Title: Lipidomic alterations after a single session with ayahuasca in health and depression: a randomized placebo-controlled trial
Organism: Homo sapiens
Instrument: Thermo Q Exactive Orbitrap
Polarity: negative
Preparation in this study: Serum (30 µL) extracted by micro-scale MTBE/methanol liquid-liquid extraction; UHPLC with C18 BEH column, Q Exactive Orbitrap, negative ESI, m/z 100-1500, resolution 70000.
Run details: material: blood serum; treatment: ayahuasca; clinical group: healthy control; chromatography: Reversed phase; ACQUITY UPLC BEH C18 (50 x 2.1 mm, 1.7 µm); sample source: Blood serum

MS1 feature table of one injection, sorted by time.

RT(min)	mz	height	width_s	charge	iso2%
9.94	681.3016	1.2e5	10	-	-
9.94	630.3427	1.1e5	17	-	-
9.94	303.1453	1.0e5	4	-	-
9.95	558.3023	1.3e5	7	-	-
9.95	270.2523	1.2e5	5	-	-
9.95	255.1240	1.1e5	4	-	-
9.95	345.1921	1.1e5	11	-	-
9.95	413.2196	1.1e5	5	-	-
9.95	301.9806	1.0e5	14	-	-
9.95	359.2079	1.0e5	16	-	-
9.96	346.8785	1.2e5	9	-	-
9.96	171.0663	9.6e4	6	-	-
9.97	353.3426	2.4e5	27	-	-
9.97	361.1871	1.5e5	28	-	-
9.97	389.1817	1.4e5	9	-	-
9.97	459.2605	1.3e5	9	-	-
9.97	363.0428	1.2e5	6	-	-
9.97	327.2542	1.2e5	28	-	-
9.97	642.2631	8.8e4	5	-	-
9.99	217.1082	1.8e5	32	-	-
9.99	403.1972	1.6e5	53	-	-
9.99	216.9198	1.5e5	4	-	-
9.99	377.0038	1.5e5	14	-	-
9.99	619.5673	1.4e5	14	-	-
9.99	213.0155	1.2e5	12	-	-
9.99	723.2859	1.0e5	9	-	-
9.99	303.1815	9.7e4	4	-	-
9.99	141.0921	9.6e4	6	-	-
9.99	659.5495	9.0e4	9	-	-
10.00	841.5792	2.3e5	17	-	-
10.00	299.1499	1.8e5	33	-	-
10.00	653.5834	1.7e5	15	-	-
10.00	271.2282	1.4e5	50	-	-
10.00	686.5689	1.2e5	25	-	-
10.00	465.4310	1.2e5	14	-	-
10.00	225.1135	1.2e5	7	-	-
10.01	550.5289	2.1e5	28	-	-
10.01	375.1664	1.3e5	20	-	-
10.01	465.0406	8.4e4	19	-	-
10.02	637.3069	1.3e5	20	-	-
10.02	155.1078	1.1e5	9	-	-
10.02	131.0614	1.1e5	16	-	-
10.02	229.0447	9.4e4	4	-	-
10.04	556.8573	9.3e4	5	-	-
10.05	840.5766	3.9e5	27	-	-
10.05	171.0200	1.1e5	6	-	-
10.06	537.3815	2.1e5	18	-	-
10.06	562.2891	1.6e5	44	-	-
10.07	216.9890	1.5e5	6	-	-
10.07	312.8992	1.4e5	13	-	-
10.07	490.2505	1.3e5	4	-	-
10.08	509.3158	1.7e5	16	-	-
10.08	157.0506	1.2e5	11	-	-
10.09	345.1556	1.5e5	39	-	-
10.09	182.9887	1.3e5	4	-	-
10.09	353.9291	1.3e5	8	-	-
10.09	407.2655	1.1e5	4	-	-
10.11	549.5255	4.2e5	30	-	-
10.11	380.0329	4.0e5	111	-	-
10.11	537.3127	2.2e5	7	-	-
10.11	217.0863	1.7e5	25	-	-
10.11	828.2824	1.6e5	4	-	-
10.11	762.6001	1.2e5	3	-	-
10.11	733.5665	1.1e5	4	-	-
10.11	241.1808	1.1e5	27	-	-
10.12	621.5825	2.5e5	17	-	-
10.12	298.1565	2.2e5	23	-	-
10.12	357.1921	2.0e5	22	-	-
10.12	283.1918	1.7e5	17	-	-
10.12	475.2549	1.5e5	12	-	-
10.12	252.9788	1.4e5	22	-	-
10.12	285.2074	1.3e5	9	-	-
10.13	377.0039	1.9e5	11	-	-
10.13	531.2837	1.6e5	10	-	-
10.13	289.1297	1.6e5	12	-	-
10.13	178.0955	1.1e5	12	-	-
10.14	510.3555	3.5e5	15	-	-
10.14	409.4052	3.1e5	27	-	-
10.14	253.2175	2.1e5	27	-	-
10.14	749.3300	2.0e5	9	-	-
10.14	563.2838	1.9e5	4	-	-
10.14	431.0301	1.9e5	11	-	-
10.14	363.0429	1.8e5	13	-	-
10.14	407.1875	1.1e5	10	-	-
10.16	389.0768	3.4e5	30	-	-
10.16	287.0447	3.1e5	22	-	-
10.16	537.3815	2.9e5	3	-	-
10.16	766.3431	1.8e5	16	-	-
10.16	689.3092	1.7e5	4	-	-
10.16	378.9849	1.6e5	15	-	-
10.16	393.2680	1.6e5	5	-	-
10.16	201.0770	1.5e5	34	-	-
10.16	689.5576	1.4e5	7	-	-
10.17	561.3262	3.4e5	13	-	-
10.17	364.8892	1.8e5	14	-	-
10.17	819.3128	1.6e5	9	-	-
10.17	677.2902	1.5e5	5	-	-
10.17	369.3012	1.4e5	38	-	-
10.17	173.0455	1.4e5	4	-	-
10.18	168.0196	1.8e5	9	-	-
10.18	659.5503	1.4e5	8	-	-
10.19	471.2810	2.0e5	5	-	-
10.19	769.3166	1.9e5	5	-	-
10.19	387.2030	1.8e5	20	-	-
10.19	347.1716	1.7e5	7	-	-
10.19	259.1189	1.7e5	45	-	-
10.19	341.1965	1.5e5	7	-	-
10.19	113.0609	1.4e5	59	-	-
10.20	331.1766	1.9e5	17	-	-
10.20	387.3308	1.3e5	6	-	-
10.22	301.1661	2.1e5	15	-	-
10.22	486.3101	1.9e5	15	-	-
10.22	361.1872	1.8e5	12	-	-
10.22	665.6098	1.7e5	13	-	-
10.22	332.8840	1.5e5	11	-	-
10.22	156.0050	1.3e5	6	-	-
10.22	127.0401	1.1e5	3	-	-
10.23	141.0112	3.1e5	15	-	-
10.23	501.4166	1.9e5	3	-	-
10.23	316.9249	1.9e5	4	-	-
10.23	403.1971	1.8e5	9	-	-
10.23	611.3658	1.8e5	18	-	-
10.23	750.3048	1.7e5	5	-	-
10.24	313.9312	2.6e5	70	-	-
10.24	389.1819	1.8e5	13	-	-
10.25	644.3575	2.0e5	17	-	-
10.25	140.9723	1.9e5	19	-	-
10.25	401.9997	1.5e5	9	-	-
10.25	507.4785	1.4e5	4	-	-
10.26	447.3336	3.5e5	22	-	-
10.26	449.0983	2.2e5	21	-	-
10.26	271.2282	1.7e5	11	-	-
10.26	524.9831	1.7e5	6	-	-
10.26	391.3059	1.6e5	7	-	-
10.27	242.1762	2.0e5	7	-	-
10.27	239.0961	1.9e5	6	-	-
10.27	276.9315	1.8e5	11	-	-
10.27	686.5695	1.5e5	7	-	-
10.29	146.0248	1.9e5	33	-	-
10.29	420.9165	1.3e5	4	-	-
10.30	375.2938	2.2e5	20	-	-
10.30	376.8918	2.1e5	9	-	-
10.30	257.1398	2.1e5	20	-	-
10.30	743.3347	1.5e5	4	-	-
10.31	318.0369	3.7e5	60	-	-
10.31	621.0023	2.1e5	7	-	-
10.31	402.9975	1.9e5	4	-	-
10.31	285.2075	1.6e5	6	-	-
10.31	572.8241	1.3e5	6	-	-
10.32	423.3847	2.5e5	25	-	-
10.32	556.8575	2.3e5	10	-	-
10.34	423.4211	3.7e5	22	-	-
10.34	592.9222	3.1e5	12	-	-
10.34	407.2825	2.4e5	15	-	-
10.34	350.9479	2.0e5	10	-	-
10.34	561.3261	1.8e5	4	-	-
10.34	378.9854	1.7e5	11	-	-
10.34	300.2629	1.7e5	27	-	-
10.34	320.9973	1.6e5	8	-	-
10.34	362.9821	1.4e5	9	-	-
10.35	478.9860	2.6e5	24	-	-
10.35	435.8609	2.0e5	6	-	-
10.35	469.3098	1.8e5	6	-	-
10.36	141.0112	4.2e5	5	-	-
10.36	408.8701	3.8e5	39	-	-
10.36	256.9461	3.5e5	49	-	-
10.36	200.9452	3.0e5	21	-	-
10.36	338.9138	2.8e5	35	-	-
10.36	346.8788	2.6e5	18	-	-
10.36	619.3507	2.2e5	6	-	-
10.36	418.9549	2.1e5	6	-	-
10.36	371.1710	2.0e5	5	-	-
10.36	298.1567	1.6e5	6	-	-
10.37	512.8558	2.6e5	38	-	-
10.37	301.0778	2.4e5	34	-	-
10.37	141.0614	2.3e5	18	-	-
10.37	182.9888	2.2e5	4	-	-
10.37	331.1400	2.2e5	37	-	-
10.37	202.9970	2.1e5	45	-	-
10.37	253.2174	2.0e5	6	-	-
10.37	841.5776	1.8e5	4	-	-
10.38	616.2715	4.3e5	27	-	-
10.38	973.7848	3.4e5	4	1	-
10.38	401.2183	2.3e5	29	-	-
10.38	416.9756	1.7e5	11	-	-
10.38	415.8875	1.7e5	14	-	-
10.39	314.9159	3.2e5	30	-	-
10.39	172.1425	2.5e5	39	-	-
10.39	438.9675	2.1e5	6	-	-
10.39	371.8683	1.9e5	11	-	-
10.39	521.2784	1.7e5	6	-	-
10.41	650.7994	2.6e5	6	-	-
10.41	421.2997	2.5e5	9	-	-
10.41	234.1581	1.9e5	12	-	-
10.42	643.3560	4.2e5	11	1	-
10.42	350.8503	3.2e5	28	-	-
10.42	283.1918	2.0e5	9	-	-
10.42	317.1972	1.9e5	14	-	-
10.42	598.9386	1.9e5	5	-	-
10.42	534.8218	1.7e5	21	-	-
10.43	294.8886	3.7e5	31	-	-
10.43	213.0257	3.6e5	98	-	-
10.43	592.5757	3.3e5	15	-	-
10.43	209.0044	3.2e5	47	-	-
10.43	284.0305	3.1e5	60	-	-
10.43	442.9802	3.0e5	32	-	-
10.43	183.1026	2.3e5	8	-	-
10.43	430.8358	2.1e5	11	-	-
10.43	141.0533	1.7e5	9	-	-
10.43	468.8378	1.6e5	3	-	-
10.44	759.5661	3.1e5	20	-	-
10.44	659.5504	2.8e5	12	-	-
10.44	695.6308	2.4e5	6	-	-
10.44	328.8849	2.3e5	12	-	-
10.44	242.1762	2.0e5	8	-	-
10.44	456.9344	1.6e5	8	-	-
10.45	765.3413	3.9e5	21	-	-
10.45	396.8767	3.4e5	44	-	-
10.45	314.9807	3.1e5	41	-	-
10.45	743.3356	3.0e5	4	-	-
10.45	819.3135	2.9e5	14	-	-
10.45	364.8891	2.8e5	10	-	-
10.45	373.0108	2.7e5	16	-	-
10.45	332.8841	2.7e5	9	-	-
10.45	522.2397	2.6e5	21	-	-
10.45	276.9588	2.2e5	4	-	-
10.45	572.8231	1.9e5	7	-	-
10.45	490.8192	1.8e5	6	-	-
10.47	689.3100	2.5e5	28	-	-
10.47	297.2801	2.2e5	15	-	-
10.47	487.2903	2.0e5	4	-	-
10.48	574.9659	4.2e5	9	-	-
10.48	472.9174	4.1e5	31	-	-
10.48	526.3310	3.6e5	17	-	-
10.48	480.3260	3.5e5	36	-	-
10.48	557.3004	3.0e5	18	-	-
10.48	353.9296	2.9e5	38	-	-
10.48	268.9018	2.8e5	38	-	-
10.48	415.2339	2.8e5	26	-	-
10.48	711.3431	2.8e5	11	-	-
10.48	325.3115	2.2e5	12	-	-
10.48	255.9607	2.2e5	18	-	-
10.48	512.8388	1.7e5	4	-	-
10.49	550.8403	4.0e5	24	-	-
10.49	670.5748	3.2e5	6	-	-
10.49	733.5667	3.2e5	21	-	-
10.49	804.2634	3.0e5	6	-	-
10.49	663.6297	2.9e5	15	-	-
10.49	562.2898	2.5e5	7	-	-
10.49	597.2178	2.4e5	14	-	-
10.49	767.2866	2.4e5	27	-	-
10.49	217.1083	1.9e5	10	-	-
10.49	537.6766	1.9e5	5	-	-
10.50	355.0109	3.6e5	70	-	-
10.50	639.2651	3.0e5	19	-	-
10.50	766.3434	2.6e5	8	-	-
10.50	713.3014	2.5e5	6	-	-
10.50	252.9789	2.5e5	12	-	-
10.50	661.5261	2.2e5	16	-	-
10.50	686.5695	2.2e5	9	-	-
10.50	537.0160	1.9e5	11	-	-
10.50	202.9970	1.7e5	7	-	-
10.50	870.6780	1.6e5	9	-	-
10.50	465.0382	1.5e5	4	-	-
10.51	684.5980	2.6e5	21	-	-
10.51	156.9985	2.6e5	36	-	-
10.51	314.8736	2.3e5	9	-	-
10.51	403.1970	1.9e5	9	-	-
10.53	216.0045	3.1e5	36	-	-
10.53	330.9472	2.7e5	26	-	-
10.53	437.2765	2.6e5	22	-	-
10.53	289.1295	2.2e5	7	-	-
10.53	198.9756	2.1e5	11	-	-
10.53	341.1965	2.1e5	5	-	-
10.53	269.0129	2.1e5	4	-	-
10.53	168.0197	1.8e5	10	-	-
10.54	537.3129	4.4e5	24	-	-
10.54	448.9972	4.2e5	28	-	-
10.54	315.9277	3.9e5	30	-	-
10.54	621.2080	3.8e5	20	-	-
10.54	300.0810	3.7e5	53	-	-
10.54	445.2576	3.1e5	29	-	-
10.54	332.8841	2.8e5	16	-	-
10.54	563.2768	2.7e5	6	-	-
10.54	275.0264	2.3e5	9	-	-
10.54	150.0019	1.9e5	4	-	-
10.54	378.9855	1.9e5	11	-	-
10.54	240.9453	1.8e5	4	-	-
10.55	535.3863	4.4e5	27	-	-
10.55	676.2930	4.3e5	31	1	-
10.55	304.9644	3.0e5	28	-	-
10.55	416.9420	2.8e5	34	-	-
10.55	375.2939	2.7e5	30	-	-
10.55	675.3488	2.7e5	10	-	-
10.55	469.3112	2.6e5	20	-	-
10.55	664.6327	2.5e5	5	-	-
10.55	544.2311	2.2e5	8	-	-
10.55	465.0417	2.0e5	5	-	-
10.55	124.8476	1.6e5	9	-	-
10.56	621.4741	3.9e5	15	-	-
10.56	717.3382	2.7e5	9	-	-
10.56	464.0159	2.6e5	20	-	-
10.56	418.9550	2.5e5	16	-	-
10.56	487.2904	2.4e5	11	-	-
10.57	394.9800	4.2e5	48	-	-
10.57	561.4522	4.2e5	11	-	-
10.57	592.9218	2.3e5	9	-	-
10.57	319.0340	2.1e5	6	-	-
10.58	417.3225	3.3e5	11	-	-
10.58	215.0101	1.8e5	14	-	-
10.60	396.9830	3.6e5	54	-	-
10.60	471.2810	2.2e5	9	-	-
10.60	476.9091	2.1e5	8	-	-
10.60	217.0171	2.0e5	21	-	-
10.60	195.9332	1.8e5	5	-	-
10.61	276.9432	4.0e5	59	-	-
10.61	688.3113	3.8e5	34	-	-
10.61	156.9442	3.7e5	44	-	-
10.61	312.8992	3.0e5	13	-	-
10.61	435.8611	2.9e5	7	-	-
10.61	689.5580	2.9e5	43	-	-
10.61	376.8918	2.7e5	11	-	-
10.61	548.3146	2.6e5	5	-	-
10.61	216.9180	2.4e5	29	-	-
10.62	551.3631	4.4e5	25	-	-
10.62	556.8573	3.6e5	26	-	-
10.62	869.6759	3.1e5	36	-	-
10.62	316.9247	3.1e5	6	-	-
10.62	183.0331	3.0e5	71	-	-
10.62	389.0768	2.8e5	26	-	-
10.62	507.4786	2.7e5	19	-	-
10.62	457.9992	2.6e5	22	-	-
10.62	239.0957	2.6e5	6	-	-
10.62	438.9673	2.5e5	16	-	-
10.63	545.4579	4.2e5	4	-	-
10.63	334.9387	3.4e5	37	-	-
10.63	242.2209	3.4e5	33	-	-
10.63	510.9187	2.8e5	44	-	-
10.63	217.0881	2.6e5	78	-	-
10.63	141.0616	2.4e5	53	-	-
10.63	871.6897	2.3e5	7	-	-
10.63	364.8893	2.2e5	9	-	-
10.63	113.0609	1.7e5	4	-	-
10.64	670.5746	3.4e5	18	-	-
10.64	727.2842	2.4e5	4	-	-
10.64	283.1918	2.3e5	6	-	-
10.64	401.2182	2.1e5	6	-	-
10.66	483.2636	4.2e5	29	-	-
10.66	643.5550	4.1e5	22	-	-
10.66	581.4346	4.1e5	5	-	-
10.66	416.9760	3.5e5	46	-	-
10.66	750.3045	3.4e5	20	-	-
10.66	203.9909	3.3e5	33	-	-
10.66	328.9592	3.1e5	41	-	-
10.66	407.2828	2.6e5	4	-	-
10.66	415.8873	2.3e5	12	-	-
10.66	500.9164	2.2e5	7	-	-
10.66	597.2177	2.2e5	7	-	-
10.66	204.0000	1.7e5	9	-	-
10.67	711.3046	4.2e5	24	1	-
10.67	769.3670	3.8e5	14	-	-
10.67	608.4540	2.6e5	4	-	-
10.67	657.3171	2.5e5	5	-	-
10.67	224.9930	2.2e5	10	-	-
10.67	437.2765	2.2e5	11	-	-
10.68	478.9341	4.2e5	50	-	-
10.68	290.8836	2.8e5	32	-	-
10.68	366.2706	2.6e5	26	-	-
10.68	140.9724	2.6e5	47	-	-
10.68	259.1554	2.5e5	6	-	-
10.69	839.3263	4.4e5	17	-	-
10.69	762.5081	3.5e5	5	-	-
10.69	275.0265	3.2e5	6	-	-
10.69	572.8770	3.2e5	31	-	-
10.69	334.9930	2.9e5	29	-	-
10.69	703.6610	2.6e5	8	-	-
10.69	255.1242	2.3e5	9	-	-
10.70	428.9154	3.5e5	47	-	-
10.70	511.3310	3.2e5	21	-	-
10.70	492.9625	3.0e5	41	-	-
10.70	592.9219	2.2e5	6	-	-
10.72	336.9521	3.3e5	41	-	-
10.72	447.3338	2.6e5	14	-	-
10.72	172.1425	2.1e5	6	-	-
10.72	750.3340	1.7e5	8	-	-
10.73	372.8866	3.2e5	39	-	-
10.73	612.3675	3.2e5	15	-	-
10.73	217.0171	2.1e5	18	-	-
10.74	291.0079	3.6e5	44	-	-
10.74	897.3480	2.4e5	12	-	-
10.75	705.6767	4.0e5	10	-	-
10.75	483.0018	2.9e5	36	-	-
10.75	457.9993	2.8e5	26	-	-
10.75	373.0106	2.7e5	21	-	-
10.75	252.9789	2.7e5	11	-	-
10.75	749.7030	2.6e5	5	-	-
10.75	101.0609	2.3e5	22	-	-
10.75	301.1658	2.1e5	10	-	-
10.76	677.5369	3.1e5	3	-	-
10.76	549.5255	2.9e5	36	-	-
